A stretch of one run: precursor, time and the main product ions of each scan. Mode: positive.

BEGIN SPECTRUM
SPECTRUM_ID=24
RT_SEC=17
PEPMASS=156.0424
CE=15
(127.213,100)
END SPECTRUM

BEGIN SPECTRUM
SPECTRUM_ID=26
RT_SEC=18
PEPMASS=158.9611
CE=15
(102.876,39)
(103.058,100)
(131.083,53)
(132.042,55)
(133.066,76)
(148.155,55)
(151.989,66)
END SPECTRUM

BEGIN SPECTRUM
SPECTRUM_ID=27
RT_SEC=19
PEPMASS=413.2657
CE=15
(132.969,43)
(163.097,42)
(219.928,47)
(232.855,47)
(235.849,40)
(237.833,37)
(264.795,42)
(265.802,58)
(267.844,53)
(279.861,55)
(288.820,43)
(293.824,45)
(293.829,66)
(294.994,67)
(296.760,37)
(334.791,40)
(356.888,100)
(375.294,38)
END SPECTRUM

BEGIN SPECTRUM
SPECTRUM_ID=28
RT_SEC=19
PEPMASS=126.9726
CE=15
(117.260,100)
END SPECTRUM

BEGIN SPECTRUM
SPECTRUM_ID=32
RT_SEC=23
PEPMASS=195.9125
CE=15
(103.017,61)
(111.077,44)
(116.130,82)
(118.922,100)
(120.009,59)
(137.142,64)
(138.069,38)
(138.952,41)
(138.965,90)
(148.040,59)
(151.057,67)
(151.827,38)
(159.100,41)
(163.129,38)
(175.072,38)
END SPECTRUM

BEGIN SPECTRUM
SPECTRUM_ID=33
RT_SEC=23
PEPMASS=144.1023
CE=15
(144.102,100)
END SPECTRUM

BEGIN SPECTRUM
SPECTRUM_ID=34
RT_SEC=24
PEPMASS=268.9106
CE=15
(130.910,31)
(132.908,50)
(137.020,29)
(137.964,52)
(149.912,29)
(155.079,37)
(155.902,40)
(165.944,35)
(166.929,40)
(176.924,85)
(187.884,46)
(190.094,62)
(192.873,42)
(192.920,38)
(193.908,31)
(210.880,35)
(242.152,35)
(256.202,100)
END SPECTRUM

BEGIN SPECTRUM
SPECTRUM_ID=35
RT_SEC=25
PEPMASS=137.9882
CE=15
(121.029,100)
END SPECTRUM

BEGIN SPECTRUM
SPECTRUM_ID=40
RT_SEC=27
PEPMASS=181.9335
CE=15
(104.963,100)
(122.058,39)
(149.907,70)
(165.034,36)
END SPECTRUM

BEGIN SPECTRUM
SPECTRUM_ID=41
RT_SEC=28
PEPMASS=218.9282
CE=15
(100.933,28)
(133.913,33)
(136.935,100)
(139.929,44)
(145.102,26)
(151.056,33)
(195.954,32)
(201.044,65)
(217.088,26)
END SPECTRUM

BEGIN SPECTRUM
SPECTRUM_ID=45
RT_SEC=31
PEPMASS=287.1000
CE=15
(127.867,15)
(144.100,21)
(164.914,17)
(166.934,48)
(183.846,31)
(192.872,27)
(199.871,44)
(201.891,14)
(202.918,34)
(209.870,73)
(209.877,100)
(212.867,23)
(227.871,20)
(230.876,17)
(234.943,16)
(236.926,24)
(245.897,15)
(257.258,25)
END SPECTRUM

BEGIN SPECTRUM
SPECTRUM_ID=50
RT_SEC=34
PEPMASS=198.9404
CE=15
(100.953,46)
(108.962,27)
(110.958,30)
(111.961,17)
(112.922,55)
(124.942,24)
(125.942,43)
(126.973,17)
(134.021,17)
(136.038,16)
(140.053,26)
(140.917,100)
(148.967,30)
(154.950,16)
(158.929,27)
(159.996,74)
(160.941,22)
(184.905,18)
END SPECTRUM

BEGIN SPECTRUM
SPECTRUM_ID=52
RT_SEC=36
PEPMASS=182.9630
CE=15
(109.052,28)
(109.965,60)
(112.922,33)
(115.079,38)
(116.954,40)
(120.946,50)
(123.081,69)
(126.972,81)
(129.040,29)
(140.917,31)
(141.041,26)
(142.950,100)
(144.986,45)
(158.931,79)
(161.963,98)
END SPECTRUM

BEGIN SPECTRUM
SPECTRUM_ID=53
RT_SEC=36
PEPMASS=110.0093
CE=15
(110.008,100)
END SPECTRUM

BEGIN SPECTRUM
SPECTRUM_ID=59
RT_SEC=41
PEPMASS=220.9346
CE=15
(144.965,48)
(160.991,79)
(164.926,100)
(205.085,48)
END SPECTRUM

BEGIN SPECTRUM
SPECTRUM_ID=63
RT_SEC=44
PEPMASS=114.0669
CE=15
(113.319,100)
(114.234,24)
END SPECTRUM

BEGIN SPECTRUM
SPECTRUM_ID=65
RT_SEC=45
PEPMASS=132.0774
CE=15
(132.075,100)
END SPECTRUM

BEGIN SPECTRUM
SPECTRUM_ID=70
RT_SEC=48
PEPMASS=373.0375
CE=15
(104.015,17)
(107.984,5)
(110.978,5)
(114.950,5)
(126.967,5)
(138.008,9)
(141.018,9)
(144.005,9)
(154.962,5)
(154.967,15)
(166.965,12)
(180.102,8)
(199.021,100)
(287.141,5)
(292.925,5)
(306.092,4)
(348.000,5)
(362.201,5)
END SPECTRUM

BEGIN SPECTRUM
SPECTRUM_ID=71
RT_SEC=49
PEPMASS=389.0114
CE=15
(103.056,48)
(114.067,58)
(116.070,63)
(149.024,44)
(149.940,62)
(167.025,48)
(169.033,61)
(180.077,62)
(181.072,44)
(212.093,74)
(212.127,78)
(213.131,56)
(215.079,96)
(216.102,100)
(216.166,54)
(244.076,47)
(312.111,57)
(372.035,46)
END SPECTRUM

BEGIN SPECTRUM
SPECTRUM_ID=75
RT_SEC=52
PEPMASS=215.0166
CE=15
(112.079,80)
(115.083,57)
(116.071,43)
(117.073,70)
(118.921,91)
(119.075,89)
(130.124,50)
(136.893,59)
(150.068,82)
(152.902,55)
(158.068,41)
(158.081,100)
(166.966,82)
(168.075,68)
(172.989,43)
(195.190,82)
(199.115,50)
(201.224,48)
END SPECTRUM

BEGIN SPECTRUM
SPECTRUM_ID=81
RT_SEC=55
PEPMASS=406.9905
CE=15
(110.976,30)
(114.949,57)
(124.991,100)
(128.964,37)
(132.956,19)
(132.960,18)
(136.931,20)
(140.964,43)
(154.965,48)
(156.960,42)
(166.942,18)
(174.969,17)
(182.934,23)
(182.940,45)
(198.971,19)
(230.963,23)
(286.948,34)
(328.985,28)
END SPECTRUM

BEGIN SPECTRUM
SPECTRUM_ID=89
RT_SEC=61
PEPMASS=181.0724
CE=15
(102.943,48)
(107.051,51)
(110.034,83)
(113.046,57)
(123.067,47)
(124.038,49)
(124.052,96)
(133.052,55)
(134.063,53)
(137.049,51)
(137.070,77)
(138.070,49)
(142.993,96)
(151.060,64)
(155.059,57)
(164.047,100)
(165.072,51)
(181.075,70)
END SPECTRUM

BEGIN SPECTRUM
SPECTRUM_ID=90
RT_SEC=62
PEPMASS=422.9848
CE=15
(101.977,21)
(112.967,21)
(113.941,17)
(114.949,19)
(116.975,18)
(124.992,100)
(131.993,23)
(136.930,29)
(140.966,22)
(140.985,24)
(168.981,17)
(170.000,23)
(222.968,19)
(230.961,33)
(232.976,22)
(243.049,17)
(248.946,19)
(248.957,19)
END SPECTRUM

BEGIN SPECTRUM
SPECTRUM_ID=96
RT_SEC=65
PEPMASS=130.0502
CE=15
(111.008,100)
END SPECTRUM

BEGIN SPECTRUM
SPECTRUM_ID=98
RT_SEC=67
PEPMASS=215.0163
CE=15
(104.103,19)
(110.974,36)
(112.955,19)
(121.930,20)
(130.123,22)
(136.932,100)
(139.001,53)
(144.165,34)
(153.881,32)
(158.093,39)
(158.141,21)
(162.863,31)
(167.084,22)
(176.815,27)
(184.973,22)
(188.051,15)
(196.137,30)
END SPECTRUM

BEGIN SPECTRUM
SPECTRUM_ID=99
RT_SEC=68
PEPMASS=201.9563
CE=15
(112.021,100)
(113.983,66)
(118.067,72)
(140.106,62)
(147.087,47)
(186.094,72)
END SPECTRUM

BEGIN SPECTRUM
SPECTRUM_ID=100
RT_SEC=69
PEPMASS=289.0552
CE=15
(109.032,60)
(113.021,75)
(128.964,69)
(130.052,90)
(131.075,73)
(133.031,90)
(141.015,81)
(145.182,73)
(156.962,79)
(165.026,65)
(170.974,79)
(182.936,71)
(187.095,100)
(202.975,73)
(229.109,88)
(229.997,67)
(230.884,98)
(244.065,88)
END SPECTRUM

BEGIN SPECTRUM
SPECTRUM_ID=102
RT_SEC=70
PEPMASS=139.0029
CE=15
(100.958,27)
(121.031,35)
(121.045,100)
END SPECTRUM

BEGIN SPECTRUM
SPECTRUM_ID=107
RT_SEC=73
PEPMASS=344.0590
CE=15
(107.072,42)
(122.977,48)
(131.072,73)
(138.990,62)
(140.910,73)
(156.957,42)
(171.068,60)
(172.860,46)
(174.129,60)
(189.991,46)
(208.865,60)
(219.124,56)
(224.838,44)
(238.003,62)
(239.997,56)
(247.908,46)
(302.049,52)
(344.057,100)
END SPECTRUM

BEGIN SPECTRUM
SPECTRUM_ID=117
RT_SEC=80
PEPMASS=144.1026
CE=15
(102.054,8)
(116.108,7)
(133.543,14)
(144.104,100)
END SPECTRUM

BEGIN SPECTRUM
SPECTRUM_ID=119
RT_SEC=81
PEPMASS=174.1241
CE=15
(105.058,100)
(118.065,63)
(118.922,37)
(120.079,55)
(121.087,55)
(130.066,43)
(131.074,27)
(136.934,39)
(156.967,65)
(174.127,51)
END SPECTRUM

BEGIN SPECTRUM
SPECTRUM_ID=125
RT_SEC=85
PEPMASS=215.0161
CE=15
(102.942,44)
(103.052,100)
(107.073,39)
(115.054,25)
(118.040,42)
(118.920,47)
(119.051,39)
(129.052,24)
(131.088,49)
(144.079,51)
(156.938,39)
(169.023,34)
(174.092,32)
(189.106,32)
(190.057,31)
(198.089,31)
(198.127,54)
END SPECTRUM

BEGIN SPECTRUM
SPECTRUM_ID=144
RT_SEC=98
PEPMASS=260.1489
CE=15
(105.052,32)
(111.044,32)
(117.988,45)
(121.053,36)
(130.982,32)
(132.906,32)
(160.066,62)
(169.086,48)
(170.059,35)
(176.966,47)
(176.988,38)
(179.972,36)
(204.967,35)
(214.087,45)
(220.979,39)
(223.018,39)
(224.092,52)
(260.149,100)
END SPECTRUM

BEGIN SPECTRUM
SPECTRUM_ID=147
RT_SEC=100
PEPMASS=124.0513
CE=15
(124.053,100)
END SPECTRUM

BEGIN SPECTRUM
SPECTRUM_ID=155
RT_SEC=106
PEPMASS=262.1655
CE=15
(118.066,61)
(132.081,72)
(133.913,69)
(144.103,71)
(145.069,67)
(145.081,52)
(152.963,62)
(157.088,51)
(161.005,61)
(161.052,72)
(171.054,100)
(174.014,49)
(182.052,52)
(200.086,56)
(204.101,51)
(220.097,51)
(244.138,56)
(244.978,61)
END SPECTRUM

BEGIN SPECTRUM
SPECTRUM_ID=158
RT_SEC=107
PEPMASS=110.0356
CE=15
(104.431,75)
(110.037,100)
END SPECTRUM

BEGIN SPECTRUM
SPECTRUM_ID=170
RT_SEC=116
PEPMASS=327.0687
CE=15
(136.039,100)
(136.043,40)
(151.037,67)
(152.072,38)
(162.010,59)
(178.124,32)
(187.011,35)
(195.077,48)
(205.841,41)
(208.028,46)
(218.979,83)
(220.028,32)
(246.043,60)
(247.047,39)
(251.997,29)
(261.032,33)
(264.003,56)
(279.995,62)
END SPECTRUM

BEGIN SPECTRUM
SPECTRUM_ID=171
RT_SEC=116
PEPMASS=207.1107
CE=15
(104.048,5)
(108.085,4)
(132.045,100)
(133.047,13)
(133.076,11)
(134.061,7)
(146.061,4)
(147.069,5)
(148.038,5)
(148.113,4)
(160.040,28)
(160.076,6)
(161.044,5)
(161.107,4)
(164.108,4)
(176.071,4)
(178.050,4)
(207.109,39)
END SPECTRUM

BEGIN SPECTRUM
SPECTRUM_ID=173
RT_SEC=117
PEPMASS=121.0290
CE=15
(111.045,100)
(121.031,100)
END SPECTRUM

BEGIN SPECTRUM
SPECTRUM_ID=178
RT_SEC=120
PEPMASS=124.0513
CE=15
(107.084,24)
(110.198,18)
(124.052,100)
END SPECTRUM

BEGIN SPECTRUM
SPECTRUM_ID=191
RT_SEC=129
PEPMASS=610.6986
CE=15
(189.075,62)
(193.051,66)
(202.046,58)
(253.074,52)
(291.096,48)
(325.026,51)
(341.049,59)
(366.984,51)
(370.149,51)
(389.743,94)
(434.106,100)
(469.182,89)
(493.809,49)
(494.811,69)
(505.201,56)
(518.931,47)
(552.117,55)
(587.349,47)
END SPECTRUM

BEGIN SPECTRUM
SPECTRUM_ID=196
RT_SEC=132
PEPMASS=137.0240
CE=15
(110.071,54)
(112.097,64)
(112.706,62)
(123.040,100)
(123.289,62)
END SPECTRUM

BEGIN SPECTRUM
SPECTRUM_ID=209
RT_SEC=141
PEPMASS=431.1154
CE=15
(132.101,35)
(132.986,34)
(133.086,82)
(173.129,36)
(185.022,67)
(188.038,46)
(197.125,71)
(201.129,47)
(219.138,46)
(238.092,77)
(257.077,44)
(257.160,42)
(259.072,39)
(294.058,68)
(303.066,70)
(356.989,45)
(370.326,43)
(431.118,100)
END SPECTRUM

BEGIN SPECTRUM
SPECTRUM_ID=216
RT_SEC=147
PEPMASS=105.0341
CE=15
(105.035,44)
(105.070,100)
END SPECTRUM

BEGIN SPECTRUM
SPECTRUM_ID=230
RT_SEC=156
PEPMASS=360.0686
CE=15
(135.094,46)
(142.088,46)
(144.044,100)
(176.965,60)
(182.910,46)
(188.885,67)
(215.983,51)
(221.894,56)
(245.148,51)
(257.936,52)
(260.277,44)
(296.017,53)
(318.001,45)
(318.116,44)
(336.300,56)
(339.070,51)
(348.264,58)
(360.072,56)
END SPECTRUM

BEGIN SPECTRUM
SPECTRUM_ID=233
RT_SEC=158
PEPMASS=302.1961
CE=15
(116.059,50)
(128.051,52)
(142.123,50)
(144.102,66)
(156.997,57)
(158.092,47)
(160.111,59)
(160.115,45)
(186.087,51)
(191.001,65)
(193.055,49)
(209.874,60)
(233.085,47)
(238.130,66)
(244.120,53)
(259.069,49)
(284.689,45)
(302.195,100)
END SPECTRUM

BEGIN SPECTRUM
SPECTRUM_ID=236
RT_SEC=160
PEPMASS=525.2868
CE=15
(525.287,100)
END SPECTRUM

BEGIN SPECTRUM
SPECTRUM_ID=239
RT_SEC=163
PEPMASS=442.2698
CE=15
(119.050,47)
(122.073,65)
(131.085,41)
(136.077,100)
(137.140,36)
(185.963,39)
(210.117,46)
(223.064,63)
(227.055,73)
(227.063,46)
(251.105,72)
(257.049,36)
(267.068,50)
(267.154,54)
(270.075,97)
(279.070,47)
(295.090,42)
(382.017,37)
END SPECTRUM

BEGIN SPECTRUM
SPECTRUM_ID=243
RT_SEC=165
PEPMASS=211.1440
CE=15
(102.946,50)
(111.045,67)
(115.052,50)
(123.026,44)
(125.026,35)
(125.042,35)
(127.053,59)
(132.083,40)
(151.055,54)
(165.102,54)
(166.065,48)
(167.116,50)
(168.072,100)
(171.089,48)
(182.059,54)
(184.073,55)
(194.083,37)
(211.143,92)
END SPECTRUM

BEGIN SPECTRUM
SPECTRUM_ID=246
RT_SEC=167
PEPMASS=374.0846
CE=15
(102.089,25)
(102.094,29)
(103.053,21)
(104.059,24)
(131.050,100)
(151.077,27)
(166.120,24)
(179.111,25)
(182.043,30)
(193.086,67)
(199.031,27)
(202.030,27)
(203.999,22)
(214.082,36)
(250.095,24)
(277.163,28)
(294.168,67)
(295.135,21)
END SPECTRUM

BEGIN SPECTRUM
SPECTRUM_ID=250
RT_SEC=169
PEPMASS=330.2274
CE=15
(137.097,92)
(143.073,66)
(145.027,57)
(147.031,51)
(156.090,71)
(158.097,100)
(167.037,57)
(168.080,83)
(173.136,51)
(181.104,49)
(183.066,69)
(185.081,75)
(193.160,58)
(199.998,65)
(234.060,49)
(294.152,63)
(316.077,69)
(330.223,57)
END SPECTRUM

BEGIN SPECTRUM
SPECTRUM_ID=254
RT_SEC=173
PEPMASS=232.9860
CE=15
(105.070,75)
(130.041,56)
(131.845,51)
(143.190,68)
(144.055,67)
(153.029,100)
(161.080,52)
(165.096,52)
(177.130,51)
(180.102,71)
(182.993,56)
(184.784,46)
(189.056,57)
(192.958,52)
(204.229,54)
(209.783,54)
(216.067,70)
(228.970,52)
END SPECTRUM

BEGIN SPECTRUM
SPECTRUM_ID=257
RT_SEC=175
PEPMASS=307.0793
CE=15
(126.970,4)
(147.013,33)
(147.118,5)
(147.984,67)
(160.994,3)
(163.007,100)
(164.008,4)
(165.023,5)
(165.995,4)
(169.066,3)
(181.018,12)
(182.080,4)
(188.815,3)
(209.874,5)
(221.984,3)
(226.969,11)
(244.981,8)
(291.094,4)
END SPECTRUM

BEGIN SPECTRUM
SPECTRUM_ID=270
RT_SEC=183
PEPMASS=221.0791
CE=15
(105.071,100)
(108.981,66)
(116.054,71)
(116.062,85)
(119.083,68)
(129.069,85)
(130.064,59)
(131.048,80)
(132.904,100)
(141.040,78)
(143.072,93)
(153.058,88)
(155.044,100)
(161.073,83)
(163.011,98)
(170.059,80)
(178.103,90)
(179.076,85)
END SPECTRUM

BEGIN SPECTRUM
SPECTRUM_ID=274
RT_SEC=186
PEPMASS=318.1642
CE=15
(112.925,37)
(115.055,48)
(131.963,34)
(147.115,46)
(170.956,36)
(183.083,95)
(206.045,43)
(213.202,35)
(218.116,51)
(218.194,54)
(236.982,47)
(239.122,40)
(243.065,37)
(255.996,64)
(259.156,36)
(261.292,100)
(277.039,49)
(312.714,36)
END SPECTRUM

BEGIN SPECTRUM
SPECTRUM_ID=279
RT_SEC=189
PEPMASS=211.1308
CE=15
(107.061,95)
(111.058,68)
(113.033,37)
(113.940,34)
(121.063,48)
(126.975,34)
(150.054,100)
(152.904,80)
(157.067,41)
(157.129,73)
(158.077,34)
(165.068,73)
(167.076,56)
(170.074,80)
(170.988,49)
(179.080,49)
(211.129,49)
END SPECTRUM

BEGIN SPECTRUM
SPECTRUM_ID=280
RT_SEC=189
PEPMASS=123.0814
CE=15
(118.248,74)
(123.081,100)
END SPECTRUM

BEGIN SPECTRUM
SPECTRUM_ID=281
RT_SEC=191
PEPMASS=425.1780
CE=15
(137.060,33)
(183.083,35)
(199.022,29)
(201.090,28)
(221.094,37)
(228.073,30)
(235.173,100)
(239.121,29)
(244.071,29)
(271.798,41)
(271.848,59)
(278.081,34)
(304.115,35)
(305.062,35)
(321.141,34)
(323.829,34)
(338.203,65)
(365.835,29)
END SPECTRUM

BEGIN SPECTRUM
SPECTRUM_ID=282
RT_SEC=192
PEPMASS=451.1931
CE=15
(128.072,100)
(138.019,40)
(161.060,54)
(163.991,61)
(165.021,46)
(168.055,39)
(187.107,46)
(195.117,42)
(207.077,63)
(225.091,46)
(233.120,49)
(235.144,39)
(246.019,51)
(275.123,49)
(278.107,46)
(292.057,42)
(306.371,45)
(314.108,75)
END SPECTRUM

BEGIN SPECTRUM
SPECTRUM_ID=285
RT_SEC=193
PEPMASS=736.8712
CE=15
(185.130,28)
(267.176,22)
(329.332,23)
(339.038,24)
(349.020,21)
(355.180,31)
(395.295,28)
(409.030,23)
(418.251,30)
(421.199,29)
(461.380,25)
(521.759,30)
(591.434,25)
(630.841,21)
(635.813,23)
(636.152,24)
(659.702,25)
(736.871,100)
END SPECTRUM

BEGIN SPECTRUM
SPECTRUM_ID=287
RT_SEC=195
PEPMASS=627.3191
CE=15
(112.076,51)
(137.060,44)
(147.043,79)
(171.109,49)
(189.053,100)
(275.146,71)
(275.154,70)
(276.161,49)
(328.138,44)
(353.088,46)
(353.360,49)
(425.767,49)
(433.107,63)
(451.179,65)
(505.103,72)
(553.106,70)
(569.781,63)
(590.849,46)
END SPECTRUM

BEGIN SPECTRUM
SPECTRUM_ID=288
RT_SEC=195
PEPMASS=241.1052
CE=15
(115.055,53)
(117.056,47)
(120.043,49)
(132.903,96)
(143.090,100)
(144.043,58)
(148.076,36)
(149.071,60)
(152.062,82)
(170.067,84)
(176.030,40)
(177.055,47)
(180.083,58)
(183.123,42)
(193.056,38)
(205.066,98)
(225.167,53)
(229.967,64)
END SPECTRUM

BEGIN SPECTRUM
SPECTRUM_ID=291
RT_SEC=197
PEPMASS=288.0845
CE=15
(147.998,37)
(151.835,40)
(155.089,54)
(167.086,51)
(179.994,38)
(181.903,34)
(204.995,41)
(213.104,42)
(214.071,61)
(215.078,35)
(229.095,77)
(230.105,46)
(230.876,43)
(235.096,43)
(243.119,70)
(243.217,36)
(249.995,100)
(272.113,52)
END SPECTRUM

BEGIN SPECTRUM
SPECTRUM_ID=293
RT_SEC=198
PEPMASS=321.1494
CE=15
(102.047,30)
(115.055,54)
(121.099,33)
(132.905,48)
(134.062,34)
(147.999,51)
(176.078,37)
(179.057,44)
(180.037,34)
(185.134,57)
(198.055,37)
(201.890,82)
(209.770,61)
(209.874,44)
(211.122,54)
(221.031,39)
(264.049,33)
(321.149,100)
END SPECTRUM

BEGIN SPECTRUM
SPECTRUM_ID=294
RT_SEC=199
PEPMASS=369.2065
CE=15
(103.057,14)
(157.062,16)
(175.006,12)
(175.056,15)
(194.000,17)
(194.019,20)
(207.037,18)
(210.091,14)
(212.110,12)
(224.135,13)
(227.955,17)
(246.078,14)
(246.090,14)
(290.246,13)
(311.821,19)
(313.830,22)
(350.123,16)
(369.206,100)
END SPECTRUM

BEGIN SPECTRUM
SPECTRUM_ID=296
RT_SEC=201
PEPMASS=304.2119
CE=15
(107.051,51)
(118.041,27)
(129.144,24)
(130.064,55)
(132.083,56)
(142.065,37)
(144.100,31)
(174.819,24)
(192.908,27)
(198.022,100)
(209.872,25)
(211.880,43)
(227.124,37)
(235.914,56)
(262.925,28)
(263.178,25)
(272.249,30)
(304.211,83)
END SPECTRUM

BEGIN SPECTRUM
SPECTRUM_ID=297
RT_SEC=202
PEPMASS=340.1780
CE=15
(109.009,15)
(113.024,16)
(139.992,15)
(149.909,19)
(151.112,13)
(167.916,18)
(188.069,14)
(202.979,15)
(209.932,33)
(211.087,13)
(219.033,21)
(229.089,14)
(239.097,13)
(244.097,20)
(266.835,13)
(292.257,16)
(302.887,34)
(340.177,100)
END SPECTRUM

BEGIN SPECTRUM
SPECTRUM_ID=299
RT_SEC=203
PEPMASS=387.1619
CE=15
(112.922,52)
(151.074,34)
(166.134,38)
(170.027,34)
(172.165,45)
(178.961,44)
(181.999,48)
(187.003,39)
(189.989,53)
(191.032,34)
(211.127,100)
(225.061,53)
(242.152,34)
(251.869,38)
(301.111,39)
(325.809,77)
(344.737,52)
(370.280,47)
END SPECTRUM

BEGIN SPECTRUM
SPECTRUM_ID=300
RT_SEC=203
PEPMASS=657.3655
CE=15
(132.864,30)
(175.144,43)
(179.818,29)
(180.102,100)
(224.937,35)
(232.053,42)
(243.098,42)
(262.215,57)
(295.281,47)
(375.023,41)
(389.364,42)
(396.194,35)
(440.094,46)
(443.847,30)
(514.143,46)
(514.255,38)
(612.961,34)
(615.539,49)
END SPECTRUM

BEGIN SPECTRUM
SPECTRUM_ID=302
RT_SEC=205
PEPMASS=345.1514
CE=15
(112.112,5)
(137.995,5)
(143.862,4)
(174.874,5)
(180.992,5)
(199.120,5)
(240.777,4)
(241.184,5)
(242.813,5)
(244.031,6)
(249.087,5)
(282.696,8)
(284.325,5)
(287.953,9)
(321.885,5)
(326.365,7)
(332.188,8)
(345.153,100)
END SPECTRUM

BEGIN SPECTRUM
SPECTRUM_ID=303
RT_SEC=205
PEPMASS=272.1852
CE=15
(132.055,56)
(132.905,91)
(132.999,94)
(142.814,52)
(143.921,55)
(144.101,79)
(148.073,77)
(149.099,57)
(154.933,70)
(158.063,68)
(165.052,74)
(179.090,53)
(189.974,60)
(191.035,57)
(226.092,98)
(228.084,100)
(254.874,53)
(259.076,62)
END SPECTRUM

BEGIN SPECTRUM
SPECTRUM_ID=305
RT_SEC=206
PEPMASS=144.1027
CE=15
(103.054,38)
(115.056,49)
(117.072,23)
(127.050,21)
(128.060,28)
(128.064,37)
(131.050,48)
(144.104,100)
END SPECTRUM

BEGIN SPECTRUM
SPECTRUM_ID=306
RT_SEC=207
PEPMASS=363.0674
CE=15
(129.015,60)
(133.029,53)
(164.072,40)
(182.103,57)
(187.039,100)
(189.055,43)
(199.102,46)
(200.158,71)
(244.015,40)
(244.085,78)
(249.108,38)
(257.045,47)
(260.054,38)
(264.147,43)
(267.000,78)
(277.108,81)
(280.091,60)
(323.086,37)
END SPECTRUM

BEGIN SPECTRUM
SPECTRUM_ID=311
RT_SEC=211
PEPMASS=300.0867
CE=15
(125.051,87)
(135.909,63)
(137.977,76)
(154.065,52)
(157.105,70)
(162.877,100)
(164.071,85)
(166.934,76)
(171.083,57)
(174.030,59)
(174.106,57)
(175.036,50)
(182.883,59)
(194.079,70)
(201.857,74)
(203.867,50)
(214.989,59)
(285.070,63)
END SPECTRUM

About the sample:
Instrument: Waters SYNAPT G2-S
